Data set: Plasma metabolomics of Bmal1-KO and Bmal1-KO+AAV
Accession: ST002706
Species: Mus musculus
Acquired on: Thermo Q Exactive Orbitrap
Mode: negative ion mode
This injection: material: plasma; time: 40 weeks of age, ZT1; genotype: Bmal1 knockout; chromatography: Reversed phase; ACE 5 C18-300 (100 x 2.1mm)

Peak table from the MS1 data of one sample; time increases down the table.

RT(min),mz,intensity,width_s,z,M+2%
0.71,680.583,2.8e5,1,-,-
0.71,572.697,2.8e5,1,-,-
0.71,388.793,2.6e5,2,-,-
0.71,608.648,2.5e5,1,-,-
0.71,216.937,2.4e5,1,-,-
0.71,648.630,2.4e5,1,-,-
0.71,386.796,2.3e5,2,-,-
0.71,582.643,2.1e5,2,-,-
0.71,550.689,2.0e5,1,-,-
0.71,492.730,1.9e5,1,-,-
0.71,602.654,1.9e5,1,-,-
0.71,448.749,1.7e5,1,-,-
0.71,164.927,1.6e5,1,-,-
0.71,592.674,1.4e5,1,-,-
0.71,682.579,1.4e5,1,-,-
0.71,262.848,1.3e5,1,-,-
0.71,360.794,8.5e5,3,-,-
0.71,420.749,7.9e5,2,-,-
0.71,348.814,7.3e5,2,-,-
0.71,596.621,6.8e5,2,-,-
0.71,462.734,6.4e5,2,-,-
0.71,422.746,5.9e5,3,-,-
0.71,394.746,5.7e5,3,-,-
0.71,164.909,4.5e5,3,-,-
0.71,504.711,4.1e5,3,-,-
0.71,520.689,3.7e5,2,-,-
0.71,148.949,3.6e5,2,-,-
0.71,598.618,3.5e5,2,-,-
0.71,564.666,3.4e5,1,-,-
0.71,580.645,3.2e5,2,-,-
0.71,540.660,3.0e5,2,-,-
0.71,506.708,2.8e5,2,-,-
0.71,544.698,2.6e5,1,-,-
0.71,654.578,2.6e5,2,-,-
0.71,224.865,2.5e5,2,-,-
0.71,502.713,2.4e5,2,-,-
0.71,444.755,2.3e5,2,-,-
0.71,636.602,2.2e5,2,-,-
0.71,466.727,2.2e5,2,-,-
0.71,150.947,2.2e5,2,-,-
0.71,592.627,2.1e5,1,-,-
0.71,398.739,2.1e5,3,-,-
0.71,662.612,2.0e5,1,-,-
0.71,424.744,2.0e5,2,-,-
0.71,138.921,1.9e5,2,-,-
0.71,696.560,1.8e5,1,-,-
0.71,560.671,1.7e5,2,-,-
0.71,140.918,1.7e5,1,-,-
0.71,350.810,1.6e5,1,-,-
0.71,524.684,1.6e5,2,-,-
0.71,364.788,7.1e5,2,-,-
0.71,480.705,7.0e5,2,-,-
0.71,454.701,6.8e5,3,-,-
0.71,536.665,5.6e5,2,-,-
0.71,464.731,5.4e5,2,-,-
0.71,396.743,5.2e5,2,-,-
0.71,538.663,5.2e5,2,-,-
0.71,570.615,4.8e5,2,-,-
0.71,418.752,4.8e5,2,-,-
0.71,476.711,4.7e5,2,-,-
0.71,482.702,3.7e5,2,-,-
0.71,340.781,3.6e5,3,-,-
0.71,456.698,3.6e5,2,-,-
0.71,84.990,3.5e5,2,-,-
0.71,380.762,2.8e5,2,-,-
0.71,624.622,2.4e5,1,-,-
0.71,534.669,2.1e5,2,-,-
0.71,820.428,2.0e5,1,-,-
0.71,814.389,1.7e5,1,-,-
0.71,860.402,1.6e5,2,-,-
0.71,518.691,1.5e5,2,-,-
0.71,730.509,1.5e5,1,-,-
0.71,600.616,1.5e5,2,-,-
0.71,608.601,1.5e5,2,-,-
0.71,714.532,1.3e5,1,-,-
0.71,678.586,1.3e5,1,-,-
0.71,566.663,1.2e5,2,-,-
0.72,412.717,8.5e5,2,-,-
0.72,452.704,7.6e5,2,-,-
0.72,588.589,6.2e5,2,-,-
0.72,584.595,5.7e5,2,-,-
0.72,612.596,5.7e5,2,-,-
0.72,436.723,5.4e5,2,-,-
0.72,466.682,5.0e5,2,-,-
0.72,594.623,4.9e5,2,-,-
0.72,438.720,4.4e5,2,-,-
0.72,614.593,4.4e5,2,-,-
0.72,628.571,4.3e5,2,-,-
0.72,554.637,4.3e5,2,-,-
0.72,376.767,3.8e5,3,-,-
0.72,460.736,3.5e5,2,-,-
0.72,434.726,3.4e5,2,-,-
0.72,590.587,3.3e5,2,-,-
0.72,498.675,3.2e5,2,-,-
0.72,630.570,3.1e5,2,-,-
0.72,638.600,3.0e5,2,-,-
0.72,670.556,2.7e5,2,-,-
0.72,718.483,2.6e5,2,-,-
0.72,808.397,2.5e5,3,-,-
0.72,834.404,2.4e5,2,-,-
